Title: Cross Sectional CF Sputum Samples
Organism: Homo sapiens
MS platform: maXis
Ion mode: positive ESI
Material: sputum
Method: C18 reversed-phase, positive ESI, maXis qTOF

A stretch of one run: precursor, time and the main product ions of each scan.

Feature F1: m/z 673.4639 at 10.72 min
#m/z | Int. [%]
673.4625 | 100
561.3358 | 17
562.3306 | 7
235.0972 | 7
603.5277 | 7
298.0980 | 6
583.4022 | 6
279.0714 | 6
450.2245 | 6
162.9938 | 6
293.1808 | 5
297.1870 | 5
116.0848 | 5
299.1166 | 5
600.5378 | 5
644.5551 | 5
151.9742 | 5
167.0052 | 5
453.3358 | 5
633.3748 | 5
410.2332 | 5
467.9179 | 5
178.1653 | 5
589.1010 | 5
133.0865 | 5
294.1346 | 5
164.1481 | 5
205.1030 | 5

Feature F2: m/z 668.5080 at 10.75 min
#m/z | Int. [%]
279.0848 | 100
235.0971 | 33
297.0943 | 21
207.1033 | 15
280.0860 | 11
205.0830 | 9
298.0954 | 8
236.0957 | 7
189.0941 | 7
261.0784 | 7
119.0874 | 7
161.0959 | 6
250.2588 | 6
251.0887 | 6
665.5872 | 6
103.9096 | 6
351.1894 | 6
81.9771 | 6
192.0288 | 6
666.4388 | 6
242.8117 | 5
283.2591 | 5
553.3566 | 5
666.6852 | 5
98.0966 | 5
233.0769 | 5
124.0826 | 5
157.8401 | 5

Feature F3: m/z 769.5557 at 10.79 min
#m/z | Int. [%]
184.0738 | 100
339.1436 | 33
338.1219 | 27
629.5447 | 21
194.9992 | 20
120.9641 | 20
766.5666 | 18
512.3661 | 18
645.5529 | 18
443.2690 | 18
478.3307 | 18
603.5289 | 17
337.1208 | 17
108.0249 | 17
321.1297 | 17
587.5930 | 17
369.2038 | 16
83.0851 | 16
280.0836 | 16
563.3596 | 16
723.4974 | 16
182.0123 | 15
666.5380 | 15
452.3285 | 15
164.0287 | 15
356.1361 | 15
477.3162 | 15
661.3492 | 15

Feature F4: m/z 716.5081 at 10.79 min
#m/z | Int. [%]
716.5079 | 100
184.0738 | 48
335.2228 | 41
391.2837 | 19
265.0669 | 18
714.4957 | 18
712.5270 | 16
499.3447 | 14
424.2693 | 12
714.5465 | 12
223.1577 | 12
340.2096 | 12
520.5021 | 11
354.2180 | 11
355.2064 | 11
713.6977 | 11
194.1260 | 11
453.3467 | 11
193.1244 | 10
435.2075 | 10
120.0093 | 10
523.3450 | 10
630.7374 | 10
640.7970 | 10
49.0392 | 10
264.1518 | 10
498.3399 | 10
100.0875 | 10

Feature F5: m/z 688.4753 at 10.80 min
#m/z | Int. [%]
688.4727 | 100
576.3445 | 42
184.0752 | 29
233.0255 | 26
117.0960 | 21
577.3485 | 18
685.4523 | 17
603.4655 | 16
686.5107 | 16
355.0790 | 14
617.5119 | 14
315.1652 | 13
425.3403 | 13
483.3741 | 13
239.1617 | 13
328.2355 | 13
299.1132 | 12
579.4154 | 12
533.3608 | 12
270.1201 | 12
91.0592 | 11
251.0242 | 11
280.1020 | 11
685.3347 | 11
570.4240 | 11
281.2859 | 11
516.3606 | 11
231.2053 | 11

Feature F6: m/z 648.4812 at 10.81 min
#m/z | Int. [%]
378.2254 | 100
304.1516 | 79
286.1440 | 58
190.1233 | 42
406.2274 | 36
648.4771 | 35
350.1576 | 33
379.2327 | 29
332.2168 | 27
407.2300 | 27
265.2760 | 24
279.0867 | 24
177.0900 | 24
282.2781 | 23
233.0788 | 23
287.1459 | 22
490.3573 | 22
217.1170 | 22
276.1608 | 21
518.3578 | 20
264.2710 | 19
322.1650 | 18
245.1171 | 18
360.2170 | 16
353.1600 | 16
226.0924 | 16
129.0226 | 15
582.4963 | 15

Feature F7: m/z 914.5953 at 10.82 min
#m/z | Int. [%]
914.5936 | 100
378.1901 | 32
419.1861 | 19
797.5211 | 12
420.1963 | 12
379.1895 | 11
855.5872 | 11
457.2378 | 11
381.1544 | 10
903.5867 | 10
150.0764 | 9
438.2148 | 9
475.2534 | 9
336.2284 | 9
854.5805 | 9
360.1802 | 9
472.2849 | 9
566.3503 | 9
911.6169 | 9
389.2038 | 8
678.5703 | 8
117.0874 | 8
204.1564 | 8
200.9707 | 8
393.1982 | 8
428.2437 | 8
721.4776 | 8
376.1797 | 8

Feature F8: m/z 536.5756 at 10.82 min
#m/z | Int. [%]
536.5729 | 100
284.2960 | 16
282.2783 | 13
322.3375 | 13
380.3344 | 12
299.2968 | 11
310.3210 | 8
520.5824 | 8
254.2755 | 8
391.3045 | 8
499.2004 | 8
190.0757 | 8
448.3266 | 8
188.0421 | 7
226.1671 | 7
180.1372 | 7
289.1314 | 7
322.3806 | 7
534.4127 | 7
172.0754 | 7
264.2649 | 7
102.0922 | 6
431.4006 | 6
504.3077 | 6
500.4403 | 6
421.2626 | 6
140.1143 | 6
86.0962 | 6

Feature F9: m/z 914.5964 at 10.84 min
#m/z | Int. [%]
914.5947 | 100
378.1897 | 31
418.1888 | 19
419.1900 | 14
912.6374 | 12
855.6116 | 11
733.5164 | 11
438.2088 | 10
475.2507 | 10
629.5249 | 9
80.9501 | 9
252.8005 | 8
276.0298 | 8
230.1305 | 8
418.2490 | 8
353.3543 | 7
492.2543 | 7
321.1362 | 7
746.4983 | 7
373.1793 | 7
371.0970 | 7
424.7707 | 7
113.1334 | 7
124.0851 | 7
289.0402 | 7
382.1688 | 7
419.2740 | 7
298.1788 | 6

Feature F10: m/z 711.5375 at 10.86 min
#m/z | Int. [%]
711.5370 | 100
312.1414 | 45
424.2658 | 33
235.0907 | 30
278.1411 | 27
297.0940 | 26
295.1421 | 24
350.1960 | 24
645.5471 | 23
207.1006 | 22
280.0887 | 21
290.1500 | 20
486.0399 | 20
500.4497 | 20
353.1607 | 20
280.1484 | 19
368.2071 | 19
87.0507 | 18
279.0864 | 18
334.2415 | 17
498.3442 | 17
396.2650 | 16
203.1779 | 16
481.3358 | 16
147.0841 | 16
259.7860 | 16
437.3048 | 16
293.1408 | 15

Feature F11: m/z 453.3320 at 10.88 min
#m/z | Int. [%]
187.0371 | 100
178.0912 | 18
95.0862 | 14
123.1126 | 14
217.0864 | 14
226.2569 | 14
437.2167 | 14
190.0152 | 13
419.3917 | 13
210.0868 | 13
197.0781 | 13
81.0716 | 12
80.9476 | 12
188.0403 | 12
257.9178 | 12
453.3358 | 12
436.4833 | 11
181.0588 | 11
190.0399 | 11
160.0332 | 11
166.0230 | 11
176.0676 | 10
199.1739 | 10
76.9880 | 10
247.0963 | 10
123.0376 | 9
318.2711 | 9
435.4146 | 9

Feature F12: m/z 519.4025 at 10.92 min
#m/z | Int. [%]
519.4023 | 100
237.1467 | 23
143.0894 | 15
474.3757 | 9
171.1178 | 9
167.1006 | 8
158.9586 | 8
344.9782 | 8
345.1850 | 7
161.1316 | 7
134.0310 | 7
264.8954 | 7
286.7836 | 7
255.1734 | 7
380.4259 | 7
270.3146 | 7
478.4177 | 7
517.4001 | 7
199.1656 | 6
447.3461 | 6
217.1263 | 6
270.2805 | 6
491.3436 | 6
281.1526 | 6
501.4326 | 6
271.2845 | 6
184.8873 | 5
278.2072 | 5

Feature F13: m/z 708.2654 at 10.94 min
#m/z | Int. [%]
667.2355 | 100
669.2339 | 54
668.2433 | 47
670.2391 | 15
647.4473 | 12
648.4590 | 10
323.3008 | 10
687.2434 | 10
184.0740 | 8
671.2138 | 8
279.1335 | 8
177.0903 | 8
335.0602 | 7
165.1690 | 7
688.2536 | 6
685.2448 | 6
433.1166 | 6
651.2067 | 6
80.9502 | 6
204.9301 | 6
653.2059 | 6
367.4038 | 6
367.2856 | 5
323.3528 | 5
145.1091 | 5
650.4573 | 5
665.0773 | 5
651.4497 | 5

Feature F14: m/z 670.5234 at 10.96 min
#m/z | Int. [%]
253.0679 | 100
309.1304 | 71
181.0499 | 53
209.0811 | 51
254.0751 | 35
327.1440 | 32
207.0668 | 29
280.0947 | 27
191.0659 | 24
163.0769 | 23
267.2269 | 18
135.0803 | 17
253.1127 | 17
191.0927 | 16
383.2165 | 16
220.1687 | 16
297.0906 | 16
111.1169 | 15
213.0798 | 15
279.1331 | 15
374.1131 | 15
480.3504 | 15
214.0995 | 15
151.0766 | 14
384.2157 | 14
216.0732 | 14
638.1934 | 14
208.1036 | 14

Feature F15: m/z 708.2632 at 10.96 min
#m/z | Int. [%]
667.2394 | 100
647.4456 | 60
668.2421 | 57
184.0751 | 31
685.2448 | 30
670.2362 | 27
669.2368 | 20
275.0894 | 19
643.5109 | 17
83.0626 | 16
314.1041 | 16
552.3359 | 15
209.0769 | 15
551.3326 | 15
101.0704 | 14
202.9908 | 14
250.1463 | 14
651.2133 | 14
648.4509 | 14
705.4400 | 14
107.0869 | 13
271.0817 | 12
355.0834 | 12
688.2626 | 12
325.2031 | 12
686.2457 | 12
435.1165 | 11
233.1318 | 11

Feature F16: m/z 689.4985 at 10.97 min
#m/z | Int. [%]
689.4921 | 100
687.4897 | 24
223.0629 | 21
577.3773 | 18
687.4587 | 17
357.0760 | 16
686.4478 | 15
355.0672 | 15
279.0966 | 13
268.9780 | 13
184.0723 | 13
232.0919 | 12
392.3593 | 12
133.0135 | 12
169.1318 | 12
359.0289 | 12
337.2354 | 12
221.0781 | 11
286.9992 | 11
427.3296 | 11
516.3677 | 11
418.2572 | 11
99.1194 | 10
203.1070 | 10
212.1261 | 10
242.8465 | 10
340.2612 | 10
316.9643 | 10

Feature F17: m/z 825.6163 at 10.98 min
#m/z | Int. [%]
352.1746 | 100
334.1648 | 75
295.1179 | 26
392.1724 | 23
374.1617 | 19
335.1665 | 18
353.1778 | 17
448.2327 | 17
337.1255 | 16
306.1713 | 15
464.3008 | 15
332.1504 | 15
768.5342 | 13
302.1747 | 10
393.1709 | 10
328.1553 | 10
350.1602 | 10
277.1049 | 9
356.1448 | 8
242.1564 | 8
412.2158 | 8
333.1555 | 8
346.1613 | 8
296.1277 | 7
351.1587 | 7
477.3158 | 7
330.1774 | 7
504.2883 | 7

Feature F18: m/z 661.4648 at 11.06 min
#m/z | Int. [%]
661.4644 | 100
352.2476 | 13
658.4964 | 12
477.3253 | 11
549.3396 | 10
551.3203 | 10
277.1476 | 10
199.0883 | 10
161.0562 | 10
208.1342 | 9
190.1308 | 9
297.2565 | 9
107.0849 | 9
200.0900 | 9
233.0835 | 9
225.0895 | 8
306.2657 | 8
340.2045 | 8
496.2850 | 8
252.8767 | 8
354.1998 | 8
270.9707 | 8
323.2526 | 8
311.2045 | 8
109.1000 | 8
459.0224 | 8
337.1870 | 7
393.2579 | 7

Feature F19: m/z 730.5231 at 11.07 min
#m/z | Int. [%]
730.5203 | 100
250.1451 | 52
293.1704 | 38
294.1337 | 36
667.5250 | 28
382.2217 | 23
728.5280 | 23
251.1461 | 19
477.3118 | 18
184.0724 | 17
237.0698 | 16
211.0948 | 16
727.5157 | 16
391.2834 | 15
294.1711 | 15
279.0814 | 15
353.1557 | 14
167.0673 | 14
194.1241 | 13
267.1558 | 13
618.3909 | 12
208.1331 | 12
312.1393 | 12
318.1722 | 12
554.4095 | 11
668.5414 | 11
81.0628 | 11
269.1027 | 10

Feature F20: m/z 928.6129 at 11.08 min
#m/z | Int. [%]
928.6102 | 100
390.1941 | 18
391.1932 | 16
124.0910 | 15
744.5228 | 10
422.8965 | 10
96.0834 | 10
742.5141 | 10
451.2257 | 9
409.2053 | 9
431.4669 | 9
493.3242 | 9
306.1819 | 8
450.2015 | 8
359.7317 | 8
735.4544 | 8
620.4456 | 8
720.7466 | 8
649.7198 | 7
748.5023 | 7
283.0291 | 7
308.1768 | 7
344.1826 | 7
624.3387 | 7
798.5155 | 7
537.2567 | 7
740.4711 | 7
924.6696 | 7

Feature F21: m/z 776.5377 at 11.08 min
#m/z | Int. [%]
776.5365 | 100
731.4953 | 44
774.5323 | 34
732.5065 | 29
633.5201 | 25
664.4105 | 21
387.2871 | 20
120.9650 | 20
164.0071 | 20
635.5328 | 20
186.0738 | 19
184.0749 | 18
418.3141 | 14
108.1096 | 12
513.3118 | 12
98.0753 | 12
119.0878 | 11
216.9390 | 11
266.1037 | 11
608.4521 | 11
152.1143 | 11
416.2715 | 11
335.1505 | 10
83.0852 | 10
153.1089 | 10
647.4467 | 10
772.7024 | 10
327.9008 | 10

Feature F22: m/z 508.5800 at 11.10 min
#m/z | Int. [%]
508.5800 | 100
184.8960 | 9
385.1902 | 9
110.1027 | 8
420.3124 | 8
135.0062 | 7
147.0116 | 7
241.9705 | 7
267.1032 | 7
283.1092 | 7
141.1681 | 7
391.2926 | 7
163.0728 | 6
506.4661 | 6
454.3360 | 6
272.3069 | 6
492.5338 | 6
506.3368 | 6
237.8446 | 6
267.9193 | 6
167.8132 | 6
268.2936 | 6
235.0996 | 5
283.2999 | 5
489.7320 | 5
311.9023 | 5
381.3491 | 5
429.4539 | 5

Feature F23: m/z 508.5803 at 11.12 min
#m/z | Int. [%]
508.5809 | 100
254.2469 | 10
249.0187 | 10
176.0677 | 9
410.1856 | 9
310.3384 | 8
226.9540 | 8
430.1010 | 8
256.2995 | 7
183.1486 | 7
184.8825 | 7
268.3197 | 6
173.9953 | 6
504.6604 | 6
505.1472 | 6
491.4624 | 6
85.0389 | 6
173.0788 | 6
439.2019 | 6
158.0328 | 6
304.2299 | 6
299.3607 | 6
433.1943 | 6
435.5310 | 6
257.1427 | 5
371.1734 | 5
439.4394 | 5
162.9941 | 5

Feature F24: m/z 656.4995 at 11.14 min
#m/z | Int. [%]
225.0759 | 100
179.0705 | 25
544.3615 | 23
151.0741 | 23
226.0781 | 21
355.2095 | 14
267.0905 | 13
477.3165 | 11
207.0639 | 10
370.2475 | 10
517.4230 | 9
545.3668 | 9
264.1227 | 9
380.3253 | 9
398.3306 | 9
218.1147 | 8
64.0432 | 8
197.0801 | 7
313.1571 | 7
546.3727 | 7
320.1255 | 7
484.3495 | 7
194.0816 | 7
601.4069 | 7
161.0611 | 7
319.1943 | 7
225.0356 | 7
239.0905 | 7

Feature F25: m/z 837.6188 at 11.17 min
#m/z | Int. [%]
364.1750 | 100
346.1641 | 86
318.1711 | 28
476.3017 | 24
365.1795 | 24
347.1727 | 19
277.1089 | 18
834.5510 | 18
300.1631 | 15
319.1712 | 14
835.5500 | 14
833.5361 | 14
329.1526 | 10
328.1514 | 10
296.1180 | 8
254.1527 | 8
301.1606 | 8
458.2917 | 8
282.1483 | 8
730.4335 | 8
382.1801 | 8
774.5546 | 7
278.1046 | 7
782.5586 | 7
477.3003 | 6
318.2229 | 6
110.0759 | 6
218.0589 | 6

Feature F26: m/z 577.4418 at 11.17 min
#m/z | Int. [%]
577.4421 | 100
295.1876 | 15
237.1435 | 10
575.4233 | 8
283.2734 | 8
247.0716 | 7
561.0835 | 7
324.2993 | 7
254.2833 | 7
269.1849 | 7
373.3331 | 7
134.1025 | 7
144.0907 | 7
534.9785 | 7
189.1730 | 6
510.5458 | 6
127.0746 | 6
282.2805 | 6
377.2496 | 6
536.4048 | 6
154.0895 | 6
158.9614 | 6
200.9568 | 6
304.9761 | 6
575.3759 | 6
345.7949 | 6
363.1710 | 6
575.5273 | 6

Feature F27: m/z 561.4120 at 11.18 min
#m/z | Int. [%]
561.4125 | 100
449.2892 | 60
450.2945 | 36
559.5168 | 32
559.4243 | 20
190.0251 | 20
236.9291 | 19
325.9887 | 17
169.0325 | 17
125.0836 | 16
103.0405 | 16
554.0146 | 15
547.5439 | 15
448.2765 | 15
358.1500 | 14
259.0687 | 13
295.1249 | 13
288.1522 | 13
202.8946 | 12
126.0214 | 12
295.2172 | 12
317.9064 | 12
348.1239 | 12
324.3219 | 11
507.3080 | 11
147.0214 | 11
257.0378 | 11
447.3888 | 11

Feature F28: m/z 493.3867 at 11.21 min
#m/z | Int. [%]
381.2616 | 100
493.3881 | 68
269.1354 | 29
383.2598 | 24
223.1282 | 17
382.2607 | 15
270.3206 | 12
280.3068 | 12
381.3424 | 11
273.1148 | 11
235.8136 | 10
240.2699 | 10
147.0165 | 9
242.2955 | 9
262.8161 | 9
311.1902 | 8
376.7863 | 8
382.3128 | 8
381.8076 | 8
408.4044 | 8
233.9491 | 8
444.2492 | 8
167.0699 | 7
491.2822 | 7
189.0549 | 7
490.4348 | 7
266.1751 | 7
379.2522 | 7

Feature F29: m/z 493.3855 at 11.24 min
#m/z | Int. [%]
381.2588 | 100
493.3828 | 64
269.1355 | 26
382.2660 | 11
242.2845 | 9
251.1268 | 7
269.1799 | 7
383.2687 | 6
139.0011 | 5
256.2571 | 5
163.0042 | 5
193.1961 | 5
429.3712 | 5
215.1447 | 5
381.3156 | 4
270.1499 | 4
475.3831 | 4
243.2832 | 4
275.9138 | 4
223.1332 | 4
365.1675 | 4
468.2281 | 4

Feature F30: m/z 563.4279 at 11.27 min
#m/z | Int. [%]
563.4277 | 100
451.2960 | 25
230.9845 | 18
310.3058 | 14
234.0308 | 12
561.4087 | 12
72.0669 | 11
170.0506 | 11
451.1973 | 11
409.2479 | 11
216.9212 | 11
171.0084 | 10
452.3015 | 10
353.3503 | 10
83.0833 | 10
146.9995 | 10
246.0302 | 10
256.2253 | 10
311.3161 | 9
560.5742 | 9
243.1282 | 9
180.0411 | 9
211.0964 | 8
166.0973 | 8
339.1633 | 8
453.3005 | 8
493.3766 | 8
282.2735 | 8

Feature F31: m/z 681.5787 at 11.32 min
#m/z | Int. [%]
225.0760 | 100
264.1255 | 27
207.0624 | 21
150.0913 | 19
681.5701 | 15
125.8788 | 14
547.3818 | 13
220.1395 | 12
197.0815 | 12
133.0642 | 12
243.0855 | 12
225.1076 | 11
226.9502 | 11
99.0484 | 11
241.1029 | 11
243.1103 | 11
612.4265 | 11
113.1315 | 11
216.9231 | 11
282.1273 | 11
286.2156 | 11
96.9898 | 10
248.1355 | 10
265.1267 | 10
154.2008 | 10
617.5040 | 10
679.4667 | 10
280.1175 | 10

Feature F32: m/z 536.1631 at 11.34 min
#m/z | Int. [%]
299.0604 | 100
300.0606 | 36
262.2489 | 28
301.0571 | 25
415.0379 | 21
281.0499 | 20
503.0998 | 16
359.0263 | 16
416.0372 | 16
282.2804 | 16
518.5044 | 16
282.0509 | 14
341.0130 | 14
223.0626 | 14
167.0573 | 12
239.0916 | 11
505.1114 | 11
506.1172 | 11
533.3561 | 10
250.2521 | 10
504.1078 | 10
230.9937 | 10
185.0474 | 9
360.0331 | 9
346.9883 | 9
302.0567 | 9
519.1472 | 9
234.0279 | 8

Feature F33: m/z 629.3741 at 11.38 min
#m/z | Int. [%]
629.3730 | 100
264.2741 | 11
497.2738 | 10
558.4875 | 8
239.0916 | 7
553.3287 | 7
621.8386 | 6
106.9698 | 6
137.1399 | 6
142.1171 | 6
158.9691 | 6
353.9418 | 6
441.1922 | 6
291.1805 | 5
510.5419 | 5
277.9160 | 5
284.2783 | 5
179.0640 | 5
368.7844 | 5
369.2044 | 5
627.3383 | 5
445.8265 | 5
456.3009 | 5
557.1920 | 5
282.2742 | 5
585.2737 | 5
135.0019 | 5
177.0692 | 5

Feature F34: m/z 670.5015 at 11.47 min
#m/z | Int. [%]
670.5014 | 100
558.3761 | 23
239.0898 | 9
277.1282 | 8
446.2461 | 6
276.1256 | 6
559.3810 | 6
177.0877 | 4
447.2549 | 4
203.1233 | 4
205.1450 | 4
240.1002 | 3
295.1324 | 3
204.1380 | 3
545.0062 | 3
311.2459 | 2
497.3768 | 2
316.1293 | 2
509.2747 | 2
560.3864 | 2
250.1479 | 2
252.1528 | 2
278.1276 | 2
193.1222 | 2
337.1656 | 2
455.9856 | 2
665.4038 | 2
193.0856 | 2

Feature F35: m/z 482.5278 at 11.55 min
#m/z | Int. [%]
482.5241 | 100
480.5121 | 36
464.5185 | 32
69.0480 | 14
258.2656 | 14
254.2848 | 13
258.3167 | 12
281.0155 | 12
229.2323 | 11
367.4139 | 11
257.1551 | 11
465.5161 | 11
286.3087 | 10
255.2874 | 10
251.1182 | 9
467.5312 | 8
241.0927 | 8
331.1659 | 8
229.2022 | 8
442.8122 | 8
480.3842 | 8
262.2969 | 6
361.1688 | 6
60.0692 | 6
335.1425 | 6
257.2635 | 5
282.3099 | 5

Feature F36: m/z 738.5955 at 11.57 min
#m/z | Int. [%]
670.6104 | 100
671.6125 | 25
309.1316 | 16
670.5002 | 16
672.6196 | 15
307.1317 | 11
671.5087 | 9
672.6099 | 9
251.1378 | 8
279.1408 | 8
674.6553 | 7
143.0852 | 7
668.4839 | 7
673.5411 | 6
213.1578 | 6
493.3986 | 6
672.4833 | 6
184.0714 | 6
377.2400 | 6
126.0770 | 6
203.1293 | 6
276.1258 | 6
109.1080 | 6
276.1682 | 6
479.8705 | 6
204.1364 | 6
363.2653 | 6
392.2592 | 6

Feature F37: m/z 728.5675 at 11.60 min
#m/z | Int. [%]
670.6102 | 100
671.6161 | 52
672.6122 | 23
339.2879 | 13
601.3723 | 12
661.4847 | 11
164.0083 | 11
164.9976 | 10
173.0798 | 10
281.1159 | 10
361.2827 | 10
497.2702 | 10
725.5518 | 10
575.3982 | 10
545.3129 | 9
340.2976 | 9
542.5034 | 9
670.7581 | 9
671.5100 | 9
207.2412 | 8
281.2392 | 8
266.2523 | 8
443.7923 | 8
536.9615 | 8
658.5048 | 8
441.2415 | 8
668.4844 | 8
607.5596 | 8

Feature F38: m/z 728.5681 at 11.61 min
#m/z | Int. [%]
670.6094 | 100
671.6132 | 52
666.5210 | 12
143.1163 | 10
283.8322 | 9
471.3266 | 9
584.5181 | 9
672.6254 | 9
264.7467 | 8
524.9017 | 8
239.0972 | 8
86.0925 | 8
111.1253 | 8
237.0943 | 8
378.0452 | 8
525.5349 | 8
673.6182 | 8
227.0679 | 8
641.0640 | 8
337.2792 | 7
418.0945 | 7
544.4933 | 7
279.1165 | 7
669.5594 | 7
173.0763 | 7
82.9457 | 7
146.9827 | 6
323.2915 | 6

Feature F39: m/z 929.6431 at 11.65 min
#m/z | Int. [%]
929.6399 | 100
670.5998 | 28
699.4573 | 20
424.8238 | 19
159.1418 | 19
223.1488 | 19
204.1252 | 17
233.1772 | 17
157.1220 | 17
314.2025 | 17
796.5466 | 16
175.1300 | 16
670.2280 | 15
221.1430 | 14
638.2532 | 14
649.4003 | 14
175.0905 | 14
216.9242 | 14
768.4860 | 14
205.0407 | 13
178.1232 | 13
196.8637 | 13
221.2051 | 13
630.5426 | 13
914.9879 | 13
758.5057 | 12
848.6316 | 12
332.1511 | 12

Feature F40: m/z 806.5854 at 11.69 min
#m/z | Int. [%]
670.6075 | 100
671.6133 | 54
672.6107 | 16
750.5385 | 15
803.5752 | 14
222.1194 | 14
264.7334 | 13
626.5004 | 12
175.1377 | 12
149.1329 | 11
417.3018 | 11
804.5814 | 11
670.8657 | 11
365.1264 | 10
669.3837 | 10
253.0741 | 10
576.3900 | 10
745.4985 | 10
749.5150 | 10
761.5357 | 10
189.1120 | 10
593.4133 | 10
619.5044 | 10
623.4625 | 10
219.1284 | 9
661.5634 | 9
366.1236 | 9
670.7698 | 9

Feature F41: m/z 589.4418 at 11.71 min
#m/z | Int. [%]
587.5514 | 100
589.4410 | 49
474.3101 | 43
475.3080 | 34
417.2925 | 22
418.2466 | 21
191.1776 | 17
529.4131 | 17
587.4894 | 15
530.4260 | 14
250.0639 | 13
112.1184 | 12
107.0886 | 12
153.1232 | 12
129.0539 | 12
474.3468 | 12
219.1706 | 11
95.0842 | 11
147.0113 | 11
201.1575 | 11
99.8806 | 10
109.1037 | 10
121.1025 | 10
60.0475 | 10
83.0831 | 10
275.0622 | 10
330.3956 | 10
362.1818 | 10

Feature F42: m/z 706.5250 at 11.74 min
#m/z | Int. [%]
706.5209 | 100
594.3945 | 19
704.4947 | 18
227.0586 | 17
281.0590 | 16
340.2918 | 16
184.0761 | 15
155.0952 | 15
316.1944 | 15
124.0894 | 14
358.0652 | 13
372.2578 | 13
255.2239 | 12
260.1252 | 12
408.3073 | 12
702.5408 | 12
185.0743 | 12
270.1166 | 12
419.2776 | 12
307.0028 | 12
432.0900 | 12
579.9796 | 12
557.7959 | 12
614.5516 | 12
703.6079 | 11
503.4059 | 11
538.3222 | 11
195.0961 | 11

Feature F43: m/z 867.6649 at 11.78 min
#m/z | Int. [%]
323.1115 | 100
362.1595 | 50
305.1006 | 43
436.2324 | 38
380.1728 | 35
397.1842 | 33
379.1748 | 33
864.5770 | 30
509.3041 | 29
378.1539 | 24
306.1034 | 23
437.2419 | 23
363.1636 | 22
430.2214 | 21
621.4351 | 21
324.1114 | 20
803.5449 | 19
323.1496 | 18
381.1725 | 18
360.1424 | 17
679.5068 | 16
865.5761 | 15
509.3406 | 14
477.2223 | 13
510.3039 | 13
334.1632 | 13
863.5885 | 13
107.9710 | 12

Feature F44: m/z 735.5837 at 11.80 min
#m/z | Int. [%]
670.6100 | 100
391.2564 | 43
184.0736 | 38
671.6045 | 38
392.2576 | 31
735.5842 | 25
521.3981 | 25
409.2650 | 19
279.1260 | 15
285.1155 | 15
297.1435 | 15
233.1334 | 14
300.8925 | 14
85.0497 | 13
279.1523 | 13
391.7756 | 13
670.6915 | 12
234.1065 | 12
379.3168 | 12
251.1396 | 11
203.7840 | 11
176.0647 | 11
731.5813 | 11
410.2762 | 10
163.0750 | 10
266.0381 | 10
304.1287 | 10
173.1438 | 10

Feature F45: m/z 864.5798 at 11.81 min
#m/z | Int. [%]
380.1698 | 100
362.1594 | 73
436.2339 | 69
862.5696 | 64
311.1116 | 51
861.5671 | 39
216.9241 | 36
316.1512 | 32
360.1399 | 30
290.1660 | 29
678.4811 | 28
402.1503 | 26
108.0866 | 24
381.1729 | 22
298.1574 | 22
218.9221 | 21
418.2177 | 21
305.0932 | 20
321.2744 | 18
864.5764 | 18
259.3239 | 18
389.2183 | 18
862.1177 | 18
288.3133 | 17
352.1027 | 17
453.2256 | 16
300.1551 | 16
380.2203 | 16

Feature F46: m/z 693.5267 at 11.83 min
#m/z | Int. [%]
693.5272 | 100
691.5007 | 18
195.1239 | 16
601.2054 | 16
181.1201 | 15
239.0967 | 15
324.2995 | 15
218.1229 | 14
282.2831 | 14
184.0748 | 14
691.4540 | 13
317.2396 | 13
689.5258 | 13
569.5233 | 13
157.1217 | 12
559.4822 | 12
630.6064 | 12
109.1017 | 12
149.1351 | 12
235.1784 | 11
89.8811 | 11
101.0582 | 11
219.1370 | 11
264.2692 | 11
339.8901 | 11
134.1021 | 10
298.2674 | 10
411.2565 | 10

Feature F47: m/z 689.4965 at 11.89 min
#m/z | Int. [%]
689.4966 | 100
577.3674 | 22
323.2943 | 18
686.4602 | 13
578.3765 | 12
421.2546 | 11
466.2420 | 10
253.1009 | 9
169.2015 | 8
687.5560 | 7
98.0674 | 6
353.1937 | 6
217.0795 | 6
247.7563 | 6
307.1879 | 6
156.0051 | 6
118.0876 | 6
629.4826 | 6
289.2214 | 6
413.2755 | 6
150.0594 | 6
240.0557 | 6
211.1486 | 6
578.9371 | 6
301.2037 | 5
315.1322 | 5
361.0335 | 5
268.9584 | 5

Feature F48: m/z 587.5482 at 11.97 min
#m/z | Int. [%]
587.5494 | 100
585.4466 | 26
569.4158 | 14
151.0760 | 13
373.2065 | 13
338.3316 | 12
354.1547 | 12
443.2402 | 12
283.2166 | 12
164.0009 | 11
205.1007 | 11
460.3221 | 11
130.1587 | 11
450.2527 | 11
181.1206 | 11
461.2097 | 11
197.0785 | 10
153.0893 | 10
328.8808 | 10
337.8455 | 10
490.5644 | 10
302.1915 | 10
539.9466 | 9
216.9244 | 9
362.1906 | 9
364.2174 | 9
585.5453 | 9
149.0943 | 9

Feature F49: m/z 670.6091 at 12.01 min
#m/z | Int. [%]
670.6092 | 100
668.6139 | 7
264.2676 | 7
312.3021 | 6
151.0757 | 6
285.2534 | 6
253.2775 | 6
328.1125 | 5
604.2215 | 5
169.0538 | 5
257.0626 | 5
150.1054 | 5
221.0377 | 5
322.0411 | 5
523.3577 | 5
601.5078 | 5
110.0756 | 5
165.1122 | 5
477.0047 | 5
301.0583 | 4
369.2871 | 4
553.4424 | 4
283.2626 | 4
454.3692 | 4
213.0788 | 4
226.9575 | 4
146.9487 | 4
244.8606 | 4

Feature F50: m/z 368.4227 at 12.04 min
#m/z | Int. [%]
368.4244 | 100
147.1729 | 15
162.9939 | 13
145.1015 | 12
176.0648 | 12
217.0878 | 12
69.0910 | 11
119.0897 | 11
345.3247 | 11
293.7939 | 11
366.3782 | 11
97.1010 | 10
215.1795 | 10
193.9897 | 10
93.0694 | 9
179.0607 | 9
255.1158 | 9
300.2793 | 9
308.1915 | 9
325.3278 | 9
175.1481 | 9
239.0906 | 8
146.0801 | 8
324.3246 | 8
310.1524 | 7
101.0562 | 7
213.1373 | 7
184.8849 | 6

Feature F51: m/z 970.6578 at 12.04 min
#m/z | Int. [%]
970.6553 | 100
492.2640 | 23
418.1924 | 21
423.0386 | 16
493.2701 | 14
748.9756 | 13
613.6053 | 13
739.8475 | 13
672.6014 | 13
716.5192 | 13
206.1178 | 12
474.2391 | 12
49.9973 | 11
560.6019 | 11
955.7235 | 11
218.9193 | 10
317.1370 | 10
176.1360 | 10
421.2048 | 10
725.5668 | 10
798.4913 | 10
590.3177 | 10
959.6422 | 10
665.4134 | 9
605.3834 | 9
800.5429 | 9
223.1128 | 9
252.8759 | 9
